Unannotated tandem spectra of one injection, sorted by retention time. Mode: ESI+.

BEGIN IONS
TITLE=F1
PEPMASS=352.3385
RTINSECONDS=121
349.1802 406
308.1943 279
297.1805 323
267.1313 251
250.1047 264
245.0874 295
213.1229 252
207.1092 248
205.0941 295
204.1074 247
197.1244 375
194.0871 304
192.0993 339
191.1143 742
183.1431 239
180.0985 268
179.0784 242
175.1165 319
173.1240 999
156.0712 262
152.1016 765
148.1074 537
END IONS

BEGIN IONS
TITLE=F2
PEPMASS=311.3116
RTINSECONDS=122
309.2161 109
292.1635 104
266.1463 215
225.0981 161
223.1387 106
197.1230 255
194.1129 999
180.0977 144
179.1131 153
178.0819 102
175.1182 243
173.1238 483
169.1288 193
156.0970 141
154.1535 186
152.0649 131
148.0707 109
140.1374 114
138.0501 107
136.0712 100
135.0863 95
116.0661 100
END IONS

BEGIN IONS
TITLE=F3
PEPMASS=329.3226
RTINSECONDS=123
229.1510 270
187.1396 51
185.1606 128
184.1480 57
183.1449 524
182.0773 50
174.1080 59
173.1234 51
165.0498 168
152.1022 52
136.0705 156
121.0787 113
120.0758 999
116.0656 105
END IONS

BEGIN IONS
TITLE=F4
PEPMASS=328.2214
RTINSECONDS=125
231.1668 59
229.1511 197
219.1304 70
211.1404 47
187.1399 71
185.1601 147
184.1479 119
183.1447 999
173.1238 73
169.0710 41
165.0499 83
152.1017 67
136.0703 72
121.0791 45
120.0757 577
116.0654 106
END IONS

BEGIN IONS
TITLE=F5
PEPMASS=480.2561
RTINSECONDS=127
426.2233 71
396.2126 252
385.2549 72
313.1371 67
303.1525 200
295.1266 120
286.1461 83
285.1422 420
281.1476 100
279.1320 69
268.1344 76
267.1319 564
265.1156 383
251.1365 175
249.1204 91
247.1043 69
238.1231 169
237.1200 999
234.1301 114
229.1512 284
204.0827 160
159.1081 102
END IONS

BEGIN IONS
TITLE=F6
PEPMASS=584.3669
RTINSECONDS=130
332.2166 44
329.2250 181
328.2217 999
231.1669 154
219.1302 68
215.1352 101
212.1437 98
211.1403 757
184.1478 66
183.1447 609
END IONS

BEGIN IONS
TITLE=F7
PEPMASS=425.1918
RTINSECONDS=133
425.1926 147
390.1733 231
389.1706 999
328.1372 137
310.1267 243
306.1509 157
305.1478 859
292.1161 347
264.1378 115
264.1210 174
263.1368 746
259.1415 131
233.1176 105
232.1145 797
219.1094 150
214.1039 340
213.1197 596
208.0929 419
196.0925 187
183.1449 129
166.0818 394
112.0703 139
END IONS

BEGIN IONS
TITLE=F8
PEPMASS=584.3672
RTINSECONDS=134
329.2250 175
328.2217 995
326.2060 146
279.1302 51
231.1671 171
229.1510 76
219.1298 55
215.1353 98
213.1559 137
212.1434 146
211.1402 999
185.1604 126
184.1481 75
183.1447 702
END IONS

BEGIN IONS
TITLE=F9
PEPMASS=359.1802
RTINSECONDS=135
229.1149 187
215.1351 171
211.1404 65
200.0872 116
197.1244 135
196.0714 120
188.0668 68
185.1026 152
185.0514 215
183.1449 122
183.1086 294
182.1131 106
170.0911 88
170.0550 97
169.1285 97
168.0757 223
166.0817 70
159.0942 151
158.0916 999
144.0751 72
143.0678 71
130.0442 66
END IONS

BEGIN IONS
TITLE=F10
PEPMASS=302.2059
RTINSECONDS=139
285.1215 134
259.1422 232
213.1344 118
211.0838 47
208.0936 48
207.0878 119
204.0986 48
196.0908 145
195.0876 999
190.0455 47
182.0779 60
178.0816 148
170.0907 45
168.0763 132
161.1019 48
158.0915 437
146.0910 70
144.0964 72
143.0675 89
140.0654 72
132.0960 65
112.0700 56
END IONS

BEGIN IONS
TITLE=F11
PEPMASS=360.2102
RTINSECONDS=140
242.1462 94
220.1407 168
216.1389 133
216.0834 87
215.1352 999
213.1188 65
201.1193 99
198.1277 99
198.1093 90
197.1244 714
194.1134 469
187.1395 68
183.1450 66
183.1084 130
182.1133 64
181.1296 63
170.1127 279
169.1294 67
166.0824 80
158.0913 97
132.0960 68
129.0606 171
END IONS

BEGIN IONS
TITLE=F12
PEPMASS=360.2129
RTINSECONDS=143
247.1255 285
243.1308 223
242.1470 370
215.1357 999
213.1194 149
211.1404 130
201.1191 470
198.1077 158
197.1244 989
196.0568 167
194.1134 379
188.0666 141
186.0720 152
185.1599 146
183.1085 197
170.1134 243
169.1284 123
158.0915 170
155.1133 136
147.0865 212
132.0966 171
129.0598 197
END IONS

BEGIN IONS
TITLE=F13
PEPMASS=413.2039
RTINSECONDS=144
413.2036 890
396.1961 87
395.1920 411
385.2088 100
377.1818 60
367.1967 77
365.1814 86
349.1869 102
347.1696 61
324.1736 157
323.1702 999
277.1632 137
255.1148 52
254.1465 56
254.1108 290
236.1000 189
199.1039 55
183.1090 40
183.0724 40
164.0770 221
END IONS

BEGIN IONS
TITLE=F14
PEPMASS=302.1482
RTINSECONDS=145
285.1215 92
283.1055 76
259.1408 138
241.0939 202
239.0788 118
219.1083 88
213.1352 78
211.0832 144
207.0876 176
196.0901 149
195.0873 797
189.0697 194
188.0665 999
170.0566 101
169.0709 104
168.0604 76
159.0871 195
158.0923 122
146.0549 312
144.0974 303
144.0757 85
130.0596 82
END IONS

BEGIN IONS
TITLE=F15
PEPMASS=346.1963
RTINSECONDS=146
293.1109 62
260.0894 68
212.0886 100
201.1193 511
199.1764 67
194.1135 64
188.1064 90
187.1391 61
187.1032 999
184.0941 65
183.1093 71
173.1244 89
170.0767 101
169.0918 166
168.0603 88
166.0817 135
156.0969 70
142.0812 333
141.0964 73
132.0965 110
127.0807 102
120.0756 235
END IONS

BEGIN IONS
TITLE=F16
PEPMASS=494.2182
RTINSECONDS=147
454.2557 91
408.1642 94
407.1602 175
406.2333 89
327.1534 122
300.1618 168
299.1586 999
283.1268 268
281.1478 176
279.1323 80
271.1637 204
263.1371 77
255.1310 149
251.1358 160
249.1240 187
245.1830 119
237.1210 67
232.1148 125
228.0831 246
218.0983 160
202.1032 79
200.0873 140
END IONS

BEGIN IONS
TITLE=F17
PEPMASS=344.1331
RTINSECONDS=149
341.2061 274
324.1801 174
225.1208 129
217.1302 174
207.0791 127
206.0773 903
201.1194 658
200.1794 138
199.1774 346
198.1073 127
187.1035 422
184.0929 150
179.0849 178
178.0819 999
166.0818 274
155.1138 205
154.1540 144
150.0864 171
146.0554 183
142.0807 162
120.0760 796
116.0649 391
END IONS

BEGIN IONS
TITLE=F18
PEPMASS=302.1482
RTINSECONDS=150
288.0974 205
285.1200 190
268.1171 264
260.0984 185
247.0856 198
242.0897 416
239.0786 218
225.0989 173
211.0827 643
208.0937 191
206.0802 208
202.1023 204
196.0913 299
195.0876 999
194.1129 196
188.0662 479
184.0919 337
178.0825 200
166.0815 170
162.0876 239
137.1024 226
134.0916 174
END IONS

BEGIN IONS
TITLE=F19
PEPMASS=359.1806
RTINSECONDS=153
297.1793 981
285.1788 399
263.1374 405
257.1466 590
243.1312 431
215.1359 692
213.1196 763
211.1409 407
209.0515 455
204.0820 623
201.1186 775
198.1101 409
197.1246 947
186.0721 455
183.1080 832
180.0608 999
166.0812 447
164.1017 467
164.0657 428
162.0504 432
144.0607 393
116.0656 397
END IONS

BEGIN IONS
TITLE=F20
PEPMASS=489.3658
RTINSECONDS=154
455.2589 255
454.2557 999
436.2451 343
418.2350 129
407.2374 160
406.2337 690
309.1792 183
295.1631 232
287.1370 140
282.1317 191
277.1525 112
259.1416 120
249.1567 166
246.1865 107
245.1829 917
232.1146 418
231.1465 121
214.1036 288
197.1243 123
196.0929 99
178.0820 99
169.1285 113
END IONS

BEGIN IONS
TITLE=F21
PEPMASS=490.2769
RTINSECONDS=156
488.2116 106
455.2587 319
454.2555 999
436.2448 323
418.2337 156
407.2368 214
406.2343 854
309.1790 173
295.1633 243
287.1369 159
282.1315 249
277.1526 137
263.1367 139
249.1570 157
246.1868 156
245.1829 704
232.1149 450
231.1460 105
214.1037 320
197.1246 247
196.0924 109
169.1295 119
END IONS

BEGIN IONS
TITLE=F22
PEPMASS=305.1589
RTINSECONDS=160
305.1591 786
288.1328 461
279.1679 240
262.1529 858
259.1515 370
257.1257 150
246.1097 195
243.1279 170
242.1255 999
239.1146 238
216.1452 250
208.0926 307
200.1024 182
199.1189 288
162.0863 501
159.0863 282
158.0874 249
144.0756 272
140.0768 149
120.0757 358
112.0814 460
112.0698 214
END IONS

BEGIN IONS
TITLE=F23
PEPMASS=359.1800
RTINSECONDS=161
357.1436 389
297.1795 229
247.1252 93
243.1308 122
219.1456 151
209.0518 158
202.1032 106
201.1197 228
200.0875 301
198.0716 166
197.1239 251
196.0711 108
185.1027 178
185.0509 184
180.0609 152
170.0907 132
170.0765 203
168.0756 193
159.0941 120
158.0915 999
132.0968 120
120.0756 143
END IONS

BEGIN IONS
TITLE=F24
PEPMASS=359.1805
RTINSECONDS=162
357.1436 655
297.1783 269
252.0873 195
247.1255 195
243.1310 206
228.0838 174
219.1451 190
213.1197 159
201.1196 598
200.0879 401
198.0723 154
197.1241 451
185.1023 267
185.0517 284
181.0566 265
180.0608 250
170.0759 181
168.0764 314
159.0946 191
158.0913 999
132.0963 228
120.0755 235
END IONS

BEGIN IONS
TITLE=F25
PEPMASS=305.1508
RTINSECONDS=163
288.1307 129
263.1373 93
262.1531 151
259.1427 213
242.1247 233
216.1448 70
213.1336 79
209.0959 115
208.0931 755
178.0815 77
170.0567 84
163.0894 114
162.0866 999
159.0867 174
158.0876 70
146.0911 109
144.0754 500
136.0702 73
134.0912 157
132.0750 80
120.0753 134
112.0701 514
END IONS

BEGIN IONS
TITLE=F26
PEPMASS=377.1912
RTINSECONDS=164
375.1911 211
359.1807 283
323.1955 495
313.1735 170
311.1596 143
285.1790 192
277.1889 139
228.0826 363
223.1406 133
218.0901 129
215.1355 306
210.1082 171
202.1023 302
200.1239 999
200.0872 611
182.1134 219
169.1290 184
166.1178 375
164.1022 488
158.1129 206
156.0608 208
118.0812 192
END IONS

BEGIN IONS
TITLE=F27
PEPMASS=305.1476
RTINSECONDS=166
263.1367 562
262.1527 269
259.1420 434
211.0832 218
209.0970 178
208.0936 551
200.1240 169
195.0723 210
188.0664 280
182.1129 216
180.0973 225
178.0828 220
174.0823 188
170.0915 187
164.0653 198
163.0894 220
162.0862 999
158.0901 200
146.0906 163
144.0749 347
120.0757 236
112.0703 520
END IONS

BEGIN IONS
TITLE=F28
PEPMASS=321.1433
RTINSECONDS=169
303.1677 584
301.1478 204
279.0920 372
275.1362 380
250.1412 229
233.1247 192
232.0918 190
216.0993 188
212.1346 206
211.1397 233
209.1231 250
188.0656 400
178.0820 248
177.0973 366
173.1226 340
166.0924 332
165.0497 210
161.1013 328
159.1078 710
140.0658 699
120.0762 695
112.0705 999
END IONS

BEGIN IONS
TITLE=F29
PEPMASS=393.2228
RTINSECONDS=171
391.2221 295
359.1602 735
341.1466 333
249.1572 406
238.1125 308
234.1099 599
232.1144 323
230.1351 246
219.1083 337
216.1199 325
214.1030 281
213.1195 815
202.1031 518
200.1244 230
198.0883 339
184.0927 473
183.1091 318
180.0976 412
166.0816 493
136.0703 999
132.0963 262
120.0752 363
END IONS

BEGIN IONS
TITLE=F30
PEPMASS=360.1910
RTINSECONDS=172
263.1368 226
245.1254 56
218.1334 174
217.1300 999
214.0679 46
213.1196 45
209.0524 70
194.1131 178
188.0875 79
186.0716 173
120.0761 275
116.0655 122
END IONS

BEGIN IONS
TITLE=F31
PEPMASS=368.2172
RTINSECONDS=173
366.1998 116
304.2000 115
276.2038 100
259.1794 92
237.1201 564
225.1671 125
219.1085 98
211.1402 309
209.1239 94
208.0920 115
193.1297 92
192.0970 84
191.1138 133
176.1212 86
175.1185 999
163.1183 95
162.0865 135
161.1024 98
149.1103 115
148.1068 683
146.0912 87
134.0910 328
END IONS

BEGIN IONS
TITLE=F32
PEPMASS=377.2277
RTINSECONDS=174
375.1906 66
324.1989 75
323.1953 406
283.1278 59
277.1890 83
255.1684 91
237.1206 60
218.1350 102
214.0570 74
211.1405 46
210.1083 165
201.1274 105
200.1240 999
186.1077 47
184.0921 138
182.1130 184
181.0922 47
173.1232 44
166.1178 238
166.0819 44
165.1045 45
164.1023 445
END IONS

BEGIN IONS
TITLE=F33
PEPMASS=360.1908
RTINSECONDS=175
263.1367 176
257.1473 48
218.1333 149
217.1298 999
204.0826 61
201.1196 47
194.1135 75
188.0877 57
186.0718 160
120.0757 239
116.0654 119
END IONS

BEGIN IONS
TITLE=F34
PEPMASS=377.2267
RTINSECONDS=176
375.1908 77
324.1988 99
323.1951 565
295.2006 64
277.1895 177
255.1667 128
233.1457 118
229.1509 79
218.1351 85
211.1401 84
210.1082 227
201.1265 116
200.1242 999
200.0863 63
186.1074 62
184.0924 77
182.1130 215
170.0767 55
166.1177 262
165.1050 60
164.1022 482
120.0763 103
END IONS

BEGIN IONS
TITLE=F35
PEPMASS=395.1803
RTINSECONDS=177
360.1623 74
359.1591 425
342.1519 68
341.1485 412
262.1052 83
252.1200 126
247.1168 78
244.0944 79
235.1126 124
234.1089 999
216.0989 90
213.1192 144
202.1035 132
200.1024 91
198.0872 349
184.0923 135
183.1447 67
171.0760 73
166.0819 60
166.0560 103
136.0707 71
120.0753 104
END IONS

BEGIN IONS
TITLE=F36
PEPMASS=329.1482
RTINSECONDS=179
169.1286 114
137.0734 96
136.0702 999
120.0758 77
119.0439 133
END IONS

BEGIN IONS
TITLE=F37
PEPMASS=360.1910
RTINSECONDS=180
347.1584 43
264.1400 46
263.1366 288
226.1149 86
218.1330 133
217.1298 999
215.1070 90
214.1037 746
213.1191 57
201.1190 142
183.1080 141
180.1086 95
156.0965 44
120.0754 235
116.0657 124
END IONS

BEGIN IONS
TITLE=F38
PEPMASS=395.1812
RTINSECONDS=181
393.2086 103
360.1636 109
359.1599 381
342.1501 100
341.1489 505
279.1317 98
263.1368 85
252.1199 131
247.1162 89
244.0937 115
237.1203 94
235.1118 130
234.1092 999
216.0980 174
213.1195 203
212.0883 77
202.1028 161
200.1031 134
198.0872 462
184.0922 179
183.1447 69
171.0761 111
END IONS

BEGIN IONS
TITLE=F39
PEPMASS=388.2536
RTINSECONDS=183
370.1750 759
369.2131 227
324.1707 247
323.1703 366
279.1314 784
254.1362 460
246.1310 372
243.1101 241
232.1144 276
225.0986 999
215.1350 246
214.1026 311
198.1082 234
194.1138 447
183.1445 212
166.0818 254
164.0756 213
149.0181 387
144.0965 286
136.0706 509
133.0805 421
120.0749 213
END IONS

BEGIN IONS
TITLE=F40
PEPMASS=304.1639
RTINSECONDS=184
283.1067 156
255.1122 82
239.0782 183
235.0849 75
228.0627 97
212.0854 93
211.0822 276
205.0918 161
199.1387 106
189.0697 164
188.0661 999
185.0674 93
178.0824 119
175.1177 80
170.0547 107
167.0556 112
155.0767 113
146.0762 296
146.0547 366
144.0752 110
142.0808 847
120.0742 87
END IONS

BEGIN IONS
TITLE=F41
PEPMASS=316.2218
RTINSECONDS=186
278.1000 111
268.1435 128
260.0892 336
250.1046 227
237.0912 140
236.0884 890
235.1040 254
232.0942 83
220.0936 100
217.1515 226
210.1082 148
209.0970 85
208.0929 999
189.0982 176
180.0973 164
173.1241 127
171.1448 620
164.1024 280
162.0863 92
159.1087 219
158.1128 195
132.0749 128
END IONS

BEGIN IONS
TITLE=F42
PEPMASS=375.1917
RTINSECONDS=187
375.1910 999
323.1947 103
297.1433 34
284.1369 32
277.1892 39
255.1664 27
234.1108 31
228.1194 27
227.1353 52
221.0874 27
218.1345 29
214.1040 80
210.1085 53
200.1244 191
200.0870 43
182.1130 53
180.0979 33
170.0764 38
166.1170 68
164.1021 122
140.0651 238
112.0700 38
END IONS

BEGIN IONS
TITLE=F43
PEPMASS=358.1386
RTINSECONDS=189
295.1053 113
285.1211 131
277.0940 41
264.1393 104
263.1367 484
249.0994 75
230.0963 65
229.0935 395
218.1335 130
217.1297 845
216.1196 92
214.1031 149
213.1197 50
201.1196 74
188.0663 50
183.0871 230
168.0762 228
157.0791 116
156.0758 999
120.0761 224
116.0652 152
END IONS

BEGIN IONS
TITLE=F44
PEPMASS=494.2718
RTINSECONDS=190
440.2389 94
410.2279 239
327.1526 107
317.1690 394
309.1425 158
300.1622 124
299.1580 773
291.1321 74
282.1503 94
281.1478 737
280.1341 76
279.1317 459
263.1363 192
261.1204 138
253.1516 94
252.1388 130
251.1362 999
204.0823 217
202.1026 74
201.1191 87
197.1241 76
173.1238 163
END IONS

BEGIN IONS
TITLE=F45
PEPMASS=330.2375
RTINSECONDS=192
285.1207 300
231.1669 84
217.1225 111
216.1190 999
198.1082 240
194.1133 164
194.0640 279
183.1445 76
183.0729 83
171.1445 471
170.1133 213
169.1285 187
168.0571 101
167.0528 959
156.0606 122
154.1540 258
142.0445 185
140.0652 81
136.0703 407
132.0960 116
120.0760 105
112.0696 76
END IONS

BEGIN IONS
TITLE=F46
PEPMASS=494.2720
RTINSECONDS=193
410.2299 220
327.1543 101
317.1696 330
309.1422 139
300.1622 85
299.1582 705
282.1508 170
281.1472 644
280.1347 88
279.1316 443
263.1367 154
261.1222 96
253.1507 89
252.1378 180
251.1359 999
231.1096 109
218.0988 179
204.0824 199
202.1035 187
201.1191 86
197.1243 98
173.1235 154
END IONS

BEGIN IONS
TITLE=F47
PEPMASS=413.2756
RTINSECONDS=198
410.2290 58
382.1757 75
336.1674 54
251.1391 48
243.1298 130
239.1360 48
229.1197 44
218.0975 58
215.1348 207
213.1196 114
200.1437 78
199.1401 684
197.1237 185
191.1130 58
173.1032 42
172.1483 57
172.1289 71
171.1443 999
155.1016 137
116.0655 98
END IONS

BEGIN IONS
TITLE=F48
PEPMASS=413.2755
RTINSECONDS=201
410.2290 119
382.1749 196
365.1469 81
323.1703 385
251.1378 79
229.1178 241
218.0984 124
215.1347 291
213.1206 92
200.1425 117
199.1397 877
197.1249 108
191.1131 131
174.0870 96
173.1031 96
172.1481 134
171.1445 999
161.1015 79
146.0911 131
140.0653 157
136.0695 79
116.0647 90
END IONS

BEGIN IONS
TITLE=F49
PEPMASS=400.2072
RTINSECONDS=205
398.2056 80
251.1362 73
244.1159 69
243.1300 63
237.1210 77
214.1223 61
213.1195 365
212.1234 69
209.1260 60
206.0775 127
196.0929 68
195.1449 70
185.1607 115
178.0815 96
173.0868 77
166.0807 69
164.1021 78
158.1130 59
144.0969 101
142.0808 135
140.0654 999
112.0702 122
END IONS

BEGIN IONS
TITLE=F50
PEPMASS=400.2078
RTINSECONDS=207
397.2089 158
319.1659 113
245.0995 123
244.1140 186
237.1195 194
213.1545 122
213.1201 719
212.1248 125
209.0875 173
206.0787 165
188.0663 134
185.1603 205
178.0815 205
176.1025 138
173.0871 201
171.1086 152
158.1122 179
156.0719 127
144.0966 217
142.0818 125
140.0651 999
112.0702 177
END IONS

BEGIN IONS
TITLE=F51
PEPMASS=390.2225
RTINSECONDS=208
356.1896 96
355.1852 512
271.1633 180
254.1345 72
232.1148 199
231.1306 559
229.1513 393
224.0892 130
214.1032 155
213.1192 131
196.0999 106
194.1133 250
192.0611 135
186.1084 77
185.1604 282
185.1241 292
182.0768 79
165.0503 73
159.0712 104
149.0185 117
136.0707 81
132.0601 999
END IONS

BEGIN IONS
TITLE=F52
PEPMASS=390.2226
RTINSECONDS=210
356.1880 180
355.1853 999
271.1632 245
258.1297 116
251.1354 150
243.1307 130
232.1148 466
231.1303 352
229.1510 716
224.0880 364
214.1035 216
197.1246 192
196.0933 245
194.1132 117
192.0612 283
185.1604 201
185.1238 200
182.0770 119
178.0815 143
149.0180 159
132.0601 684
112.0701 195
END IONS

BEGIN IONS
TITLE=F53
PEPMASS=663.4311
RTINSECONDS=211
661.3083 161
660.3055 120
660.2912 85
361.1919 149
360.1914 583
332.2164 216
329.2255 88
328.2231 317
310.1736 90
289.1163 99
272.0884 107
263.1360 324
246.1286 167
245.1251 833
231.1666 91
217.1302 412
213.1195 105
202.1230 165
201.1188 999
197.1236 295
173.1240 835
169.1293 267
END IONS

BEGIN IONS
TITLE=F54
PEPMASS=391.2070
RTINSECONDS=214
389.1813 233
356.1885 140
355.1860 999
349.1327 111
309.1782 115
271.1633 354
251.1368 271
232.1147 487
231.1301 225
229.1508 797
224.0880 437
214.1028 294
212.0703 181
196.0944 334
185.1600 158
183.1440 122
178.0821 124
166.0818 138
142.0811 110
136.0710 133
132.0602 199
112.0698 201
END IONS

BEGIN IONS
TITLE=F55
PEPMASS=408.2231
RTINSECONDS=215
343.1013 131
326.0984 100
325.0921 233
297.0974 99
264.1223 104
260.0641 125
251.1368 130
248.1460 80
242.0525 253
228.0819 83
214.0583 140
200.1237 113
200.0882 80
199.1403 150
181.0751 80
180.0970 125
180.0723 999
171.1440 93
166.0820 110
152.0769 584
120.0762 98
110.0659 93
END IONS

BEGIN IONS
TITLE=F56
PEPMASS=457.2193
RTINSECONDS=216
454.2204 52
374.1786 49
373.1758 183
358.1594 122
338.1783 48
337.1747 245
295.1630 168
295.1283 84
291.1682 53
280.1166 132
278.1366 62
262.1054 47
258.1316 79
249.1565 59
229.1505 57
229.1142 50
183.1083 67
179.0849 146
178.0818 999
174.1081 95
160.0710 54
136.0701 221
END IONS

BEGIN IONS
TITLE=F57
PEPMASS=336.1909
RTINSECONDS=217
333.1802 50
319.1829 210
318.1797 999
289.1164 48
272.1740 123
271.1052 63
259.1050 91
229.0939 93
213.0982 45
205.0934 93
193.1296 77
192.0973 59
187.0825 57
177.0976 100
175.1196 66
174.1274 67
173.1237 286
166.0819 88
161.1008 153
160.0946 635
143.1126 107
120.0762 110
END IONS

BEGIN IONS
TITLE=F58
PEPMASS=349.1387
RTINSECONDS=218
331.1278 153
291.1509 180
290.1476 784
285.1210 164
260.1371 462
255.0822 233
254.0782 999
244.1414 459
244.0812 151
236.0672 211
230.1145 193
226.0831 186
212.1030 159
210.0866 145
209.0751 181
208.0718 851
197.0678 140
187.1397 892
180.0761 215
173.1241 307
170.0561 213
144.0750 165
END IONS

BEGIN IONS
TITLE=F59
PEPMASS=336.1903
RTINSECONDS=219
319.1825 199
318.1797 999
272.1734 148
205.0932 69
193.1293 48
177.0978 145
175.1180 46
173.1235 67
161.0997 103
160.0947 602
END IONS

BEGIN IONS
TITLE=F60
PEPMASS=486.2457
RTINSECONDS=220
352.1861 293
333.1432 104
323.1600 98
309.1789 194
305.1475 344
303.1316 92
276.1401 91
275.1368 549
247.1406 107
242.1544 114
241.1514 757
228.0833 174
225.1199 155
221.0602 105
220.0567 842
219.0725 206
210.0723 111
209.1244 256
197.1244 751
193.0645 119
192.0612 999
118.0811 106
END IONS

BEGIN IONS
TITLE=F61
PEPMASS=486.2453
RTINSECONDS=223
352.1856 336
333.1426 121
323.1590 114
309.1789 210
305.1478 363
303.1323 103
293.1475 122
287.1372 102
275.1368 694
247.1413 122
241.1516 873
231.1667 106
228.0833 233
225.1199 170
221.0599 126
220.0565 939
219.0731 202
209.1243 271
197.1242 834
193.0646 129
192.0613 999
118.0811 119
END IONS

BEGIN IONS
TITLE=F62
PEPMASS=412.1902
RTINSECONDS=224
365.2082 80
348.1916 115
313.1204 142
302.1849 67
277.1164 86
267.1140 125
251.1002 125
250.1236 127
249.1206 807
232.1130 62
231.1097 164
227.1357 85
221.0889 159
206.0776 62
203.1134 150
201.1198 71
182.0767 74
175.0817 123
167.0854 72
166.0816 999
155.1128 79
136.0705 104
END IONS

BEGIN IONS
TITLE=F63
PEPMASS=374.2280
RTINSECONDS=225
327.1899 73
297.1430 86
263.1367 60
258.1308 93
251.1364 55
244.0892 45
243.0849 414
239.1357 83
230.1351 103
216.1384 128
215.1355 999
214.1033 49
210.1089 45
201.1197 66
198.1275 66
197.1244 513
183.1073 62
173.1237 46
172.0832 44
170.1128 235
132.0963 55
129.0604 127
END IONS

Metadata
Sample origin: Aspergillus niger
Mass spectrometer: impact II
Study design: Aspergillus niger ATCC 1015 was grown in three different media (YPD, AF6 and EG:JM) to compare its metabolite profiles.
Medium: YPD
Strain: ATCC 1015
Study: Aspergillus niger ATCC 1015 in different media
